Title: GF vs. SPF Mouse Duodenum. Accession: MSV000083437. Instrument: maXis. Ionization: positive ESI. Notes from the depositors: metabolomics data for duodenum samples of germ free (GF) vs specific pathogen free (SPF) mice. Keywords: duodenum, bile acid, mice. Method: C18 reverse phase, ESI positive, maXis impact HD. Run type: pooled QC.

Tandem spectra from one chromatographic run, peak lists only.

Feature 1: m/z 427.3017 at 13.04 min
427.3010 999
122.1583 173
132.0075 173
176.0695 161
352.9684 161
158.9692 149
184.8831 147
156.9829 140
243.0492 130
182.9010 118
134.0204 114
150.9305 114
335.1388 109
232.9968 104
383.2362 104
226.9528 99
115.9620 97
381.2968 88
175.0327 76
424.2720 76
411.1176 73
425.2730 73
107.9642 71
369.1526 71

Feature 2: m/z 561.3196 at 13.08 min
559.5081 999
561.3203 874
559.3762 814
90.9765 283
111.0250 176
140.0433 167
175.8895 167
226.9500 165
504.5838 160
515.3238 160
517.3221 153
276.0544 139
220.9626 137
281.2274 137
332.9524 137
457.2605 137
158.9640 134
236.0205 132
172.9521 127
218.9150 127
559.5892 127
452.0347 125
503.2808 125
184.8834 121
336.8010 116
359.2145 116
355.1609 111
558.3670 111
528.7234 109
432.9971 107
513.3466 107
469.3177 104
242.8457 102
374.1734 102
411.2632 102
462.1194 100

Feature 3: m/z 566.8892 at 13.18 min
226.9537 999
158.9641 669
90.9767 321
283.2810 111
362.9266 109
357.1489 106
228.9538 101
294.8872 98
564.6484 98
230.9601 96
299.3037 95
309.3354 93
228.0210 91
298.9677 91
162.9887 88
311.3104 88
355.0455 87
256.2595 85
114.8627 82
326.8297 82
167.2094 79
282.0717 79
387.0452 79
270.9755 77
252.9039 75
331.0008 75
382.8682 75
402.9460 75
446.8150 75
320.8273 74
328.3228 72
564.3839 71
208.8900 69
544.3760 69
300.2880 67
312.3178 67

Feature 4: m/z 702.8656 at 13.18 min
226.9519 999
362.9261 414
430.9211 270
362.9852 116
158.9673 115
431.9154 109
495.8718 105
208.9389 89
90.9754 88
362.8590 85
152.1252 83
390.8716 83
617.4125 83
550.3521 77
289.2952 75
227.9645 73
361.8763 73
238.9429 72
352.8876 72
356.9020 71
589.0533 71
471.9974 65
560.8099 65
115.0801 64
226.8788 61
323.9539 61
420.8943 61
500.0592 61
234.8980 60
294.9354 60
563.5289 60
216.9242 59
270.9853 59
306.8964 59
450.9634 59
336.8527 57

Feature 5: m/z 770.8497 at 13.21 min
226.9529 999
430.9118 550
362.9276 442
158.9634 168
566.8855 139
184.0742 132
629.5421 120
242.9253 95
190.9259 90
280.8234 86
296.0170 85
473.2489 84
184.0993 83
472.8987 79
90.9776 76
298.9670 76
295.0021 75
725.4983 73
190.8984 70
200.9674 70
394.0559 70
604.5174 70
631.5956 70
364.9295 69
638.8126 67
341.3061 66
308.8345 63
404.8581 63
640.9336 63
221.7602 62
498.9147 62
223.8729 59
524.8365 59
227.9781 58
431.8394 58
385.2742 57

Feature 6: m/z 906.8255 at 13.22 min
226.9503 999
430.9131 964
362.9279 561
294.9453 282
498.8988 259
702.8541 218
566.8823 206
431.9185 199
90.9773 146
87.0429 144
328.9089 134
437.9206 132
106.9072 130
265.9749 127
538.7903 127
259.9631 125
488.8919 125
135.0071 119
74.0942 117
835.6116 117
802.8093 115
227.9571 113
363.3247 113
681.5924 113
352.9061 111
567.9007 109
500.8990 107
570.8860 107
88.0454 105
498.9778 105
724.1592 105
269.9904 103
424.9111 103
432.9213 103
666.8564 103
837.8272 103

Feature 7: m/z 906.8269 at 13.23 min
430.9108 999
226.9511 859
362.9253 604
337.2757 430
498.9025 399
566.8980 253
158.9667 211
702.8575 205
634.8818 161
183.1834 153
109.0990 140
496.8796 140
434.4125 136
546.8812 136
357.0546 134
377.9660 134
783.5643 134
775.0939 130
602.1345 125
573.8422 123
99.0535 121
420.8804 121
362.9724 119
432.8437 119
781.6324 119
295.9383 117
302.0047 115
446.8972 115
249.3025 111
510.8679 111
638.7964 111
235.9249 109
567.9209 109
624.8561 109
827.5880 109
497.8682 107

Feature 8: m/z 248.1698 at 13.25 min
124.0881 999
165.1141 277
148.0841 226
125.0881 166
185.1014 162
207.1291 133
205.1313 117
136.0834 113
166.0952 94
176.0984 86
156.9556 51
